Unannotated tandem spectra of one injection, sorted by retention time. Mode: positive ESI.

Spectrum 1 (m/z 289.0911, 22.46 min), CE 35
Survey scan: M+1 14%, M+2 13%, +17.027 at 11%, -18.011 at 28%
127.031 30
144.982 9
162.909 7
169.009 9
198.956 9
211.032 9
223.201 8
229.042 7
240.938 8
243.137 11
253.042 25
261.167 4
271.090 100
280.172 20

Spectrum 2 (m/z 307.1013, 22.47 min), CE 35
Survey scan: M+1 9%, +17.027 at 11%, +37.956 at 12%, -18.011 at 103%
144.136 7
145.053 14
162.867 5
210.995 6
224.989 6
229.109 5
235.057 5
240.975 11
242.943 8
247.078 7
253.044 10
258.747 6
261.068 19
270.292 4
270.980 38
275.719 4
279.089 5
289.056 100

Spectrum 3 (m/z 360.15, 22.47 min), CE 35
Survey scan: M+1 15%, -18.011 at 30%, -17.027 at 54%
162.939 4
289.073 4
325.052 100
332.262 9
342.044 37
343.053 7

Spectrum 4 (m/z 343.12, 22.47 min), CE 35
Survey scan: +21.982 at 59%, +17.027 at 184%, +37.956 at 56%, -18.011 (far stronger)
193.200 4
199.061 6
217.062 16
222.189 6
253.160 13
259.199 8
270.098 4
271.119 11
277.150 11
288.913 31
289.766 10
297.134 7
307.009 9
325.000 100
326.019 17

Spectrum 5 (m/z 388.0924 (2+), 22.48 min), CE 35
280.037 7
289.135 17
291.356 9
297.190 9
298.025 100
352.454 5
369.926 18
379.045 28

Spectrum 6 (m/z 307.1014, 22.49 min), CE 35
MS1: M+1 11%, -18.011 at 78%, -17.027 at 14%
126.998 5
143.993 4
145.008 7
180.999 5
210.952 5
229.062 10
240.973 10
242.818 6
246.980 5
253.223 7
258.788 6
261.026 27
271.148 21
279.135 4
289.089 100

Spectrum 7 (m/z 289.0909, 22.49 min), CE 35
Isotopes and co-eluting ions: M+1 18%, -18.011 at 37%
127.020 27
162.848 7
169.024 4
181.118 7
193.104 5
199.057 8
208.018 6
210.868 11
222.953 6
235.004 7
241.052 6
243.101 16
253.048 21
261.108 8
261.953 4
271.068 100
280.021 38

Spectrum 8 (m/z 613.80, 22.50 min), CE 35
234.193 21
260.086 8
282.199 15
288.309 4
316.239 6
403.465 9
433.137 16
442.978 12
451.542 16
452.428 7
465.985 7
478.505 8
484.375 16
488.559 11
494.457 5
498.513 9
504.273 16
518.461 5
540.930 12
549.242 6
553.704 5
559.993 14
567.326 10
569.141 4
572.735 7
577.229 16
578.244 13
583.343 8
595.181 55
596.363 100
597.328 9

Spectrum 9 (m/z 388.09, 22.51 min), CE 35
207.792 4
288.995 8
298.002 100
355.849 4
370.280 12
379.097 31

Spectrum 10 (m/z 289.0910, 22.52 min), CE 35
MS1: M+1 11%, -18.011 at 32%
126.992 29
144.892 10
163.002 12
169.080 7
180.966 5
198.942 10
200.001 6
208.073 17
211.042 13
223.094 10
225.145 4
240.924 6
243.096 11
253.092 40
261.106 12
271.193 100
279.970 47

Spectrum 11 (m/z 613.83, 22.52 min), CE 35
213.174 30
355.334 10
361.312 13
379.302 21
415.246 55
415.990 5
432.307 14
434.351 11
441.044 15
444.657 15
450.446 11
485.129 8
492.680 13
494.547 20
523.103 16
547.178 19
552.263 32
560.231 9
583.045 41
595.290 98
596.161 100

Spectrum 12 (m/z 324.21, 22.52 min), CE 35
268.160 100
288.178 6
306.132 10

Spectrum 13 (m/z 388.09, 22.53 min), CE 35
226.052 8
259.159 8
262.073 5
289.076 9
298.076 100
313.132 7
327.014 4
351.340 15
359.747 5
369.285 30
370.192 65
378.671 11
379.282 35

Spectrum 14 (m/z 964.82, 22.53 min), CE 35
591.760 100

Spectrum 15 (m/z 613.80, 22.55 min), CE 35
239.889 7
393.027 13
403.407 8
433.182 17
449.917 5
451.376 7
467.071 22
484.259 23
493.375 5
514.470 19
566.437 16
577.273 12
577.982 31
587.808 27
595.187 100
595.888 33

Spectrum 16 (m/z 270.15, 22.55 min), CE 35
182.163 7
191.968 8
198.200 8
224.121 11
232.141 15
242.236 4
252.210 100
253.016 88

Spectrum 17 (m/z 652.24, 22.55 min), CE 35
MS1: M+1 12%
328.045 5
472.173 20
490.098 17
616.334 9
634.246 100

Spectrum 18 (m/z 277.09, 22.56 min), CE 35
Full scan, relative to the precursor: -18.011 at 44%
114.849 9
168.903 7
177.192 6
184.907 4
186.796 4
199.016 13
216.984 13
222.995 6
230.946 16
235.271 81
241.088 27
247.188 5
249.110 23
259.039 100

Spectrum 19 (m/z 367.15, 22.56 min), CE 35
188.043 24
205.066 100
213.111 5
229.141 14
247.119 35
271.126 4
276.948 6
306.872 5
313.136 6
331.256 16
349.134 51
350.272 10

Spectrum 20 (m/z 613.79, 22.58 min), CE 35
196.889 15
287.163 10
303.139 4
325.997 4
360.053 8
365.285 6
369.194 6
381.952 16
391.085 7
396.310 5
399.030 5
434.924 5
442.484 13
449.137 6
451.254 4
452.378 10
466.507 9
468.114 8
469.532 6
484.197 18
484.878 10
487.321 16
493.478 9
500.363 4
523.162 6
542.060 9
554.461 7
559.123 6
568.271 5
578.224 4
586.294 5
595.111 100
596.391 52
604.557 9

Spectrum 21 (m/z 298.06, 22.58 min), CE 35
144.899 7
162.844 9
198.912 5
207.937 48
280.096 22
289.013 100

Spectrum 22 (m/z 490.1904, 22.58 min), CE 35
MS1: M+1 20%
310.192 7
311.238 7
472.193 64
473.194 100

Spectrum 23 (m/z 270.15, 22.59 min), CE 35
234.873 9
253.078 100

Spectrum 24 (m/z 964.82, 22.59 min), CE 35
712.175 34
946.373 100

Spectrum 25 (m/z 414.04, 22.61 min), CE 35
236.104 5
282.143 34
294.071 17
323.972 100
395.290 14
396.191 28

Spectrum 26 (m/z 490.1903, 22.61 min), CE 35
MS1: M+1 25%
310.097 4
311.109 10
329.154 5
455.214 4
472.245 13
473.265 100

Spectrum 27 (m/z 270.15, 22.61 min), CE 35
180.049 5
233.885 5
234.997 5
241.949 7
253.133 100

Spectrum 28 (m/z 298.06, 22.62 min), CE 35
163.005 8
207.982 52
262.123 4
279.981 30
280.804 5
288.967 100

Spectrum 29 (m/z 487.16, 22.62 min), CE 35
213.802 6
246.179 5
252.319 8
261.041 5
276.134 8
289.258 9
305.024 4
307.232 13
312.963 5
323.987 34
325.017 60
325.808 6
343.228 7
361.101 12
364.350 5
366.247 23
393.806 5
396.190 24
397.213 23
401.351 10
417.964 13
426.310 33
427.357 23
433.532 10
441.077 28
451.338 7
457.125 16
460.186 5
468.237 43
469.236 100
470.305 6
477.941 21

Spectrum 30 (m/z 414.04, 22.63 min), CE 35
236.100 6
282.105 31
294.094 16
324.076 100
354.000 5
377.693 4
395.385 14
396.107 24

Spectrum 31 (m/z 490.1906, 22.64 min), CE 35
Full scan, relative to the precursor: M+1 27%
311.219 6
472.256 18
473.289 100

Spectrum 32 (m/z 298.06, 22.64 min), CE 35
152.044 4
162.851 9
208.005 44
243.984 4
262.140 4
279.160 6
280.006 39
288.911 100

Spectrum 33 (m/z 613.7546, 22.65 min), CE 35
230.177 20
304.262 4
307.815 13
346.021 12
360.275 18
433.070 21
446.883 28
449.248 30
450.011 8
452.035 5
470.136 5
473.210 6
484.219 19
498.363 13
500.541 15
505.107 8
508.581 13
523.215 36
552.117 19
553.407 36
556.335 6
565.520 22
569.132 22
577.008 14
577.676 17
586.529 18
591.569 51
595.274 72
596.304 100

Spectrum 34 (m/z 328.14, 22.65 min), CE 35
292.057 43
310.105 100

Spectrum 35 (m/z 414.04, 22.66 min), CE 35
236.136 6
282.288 25
293.934 16
324.069 100
378.253 6
395.164 16
396.125 25
404.724 5

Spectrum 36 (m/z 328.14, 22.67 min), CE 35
274.048 5
292.128 50
310.100 100

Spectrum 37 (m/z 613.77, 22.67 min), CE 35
193.035 9
212.066 10
262.210 10
325.123 8
328.266 8
346.368 6
357.360 6
361.012 12
362.184 13
368.271 15
372.836 7
384.669 14
397.221 16
398.930 11
432.128 16
433.090 8
451.198 14
484.651 9
487.383 7
490.301 15
493.001 10
494.193 8
523.043 21
533.937 16
535.465 9
542.612 10
555.638 8
559.464 19
560.427 12
577.265 32
578.308 26
581.794 15
587.037 19
595.319 93
596.363 100
604.526 17

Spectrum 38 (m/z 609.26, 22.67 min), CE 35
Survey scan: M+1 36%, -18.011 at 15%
525.339 14
555.213 26
590.551 10
591.239 100

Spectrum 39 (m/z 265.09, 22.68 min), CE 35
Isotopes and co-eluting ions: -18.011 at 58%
169.031 8
198.979 6
201.063 8
218.869 17
228.824 21
236.932 6
246.933 100

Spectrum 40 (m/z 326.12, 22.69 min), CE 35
162.944 8
163.977 6
236.078 36
254.055 9
259.914 14
268.113 14
269.182 52
270.259 6
272.097 24
289.201 15
289.969 100
308.058 40

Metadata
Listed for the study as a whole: food metagenome, blank sample
Acquired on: LTQ-FT (Thermo Fisher Scientific)
This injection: organism: food metagenome; food: Honey
Data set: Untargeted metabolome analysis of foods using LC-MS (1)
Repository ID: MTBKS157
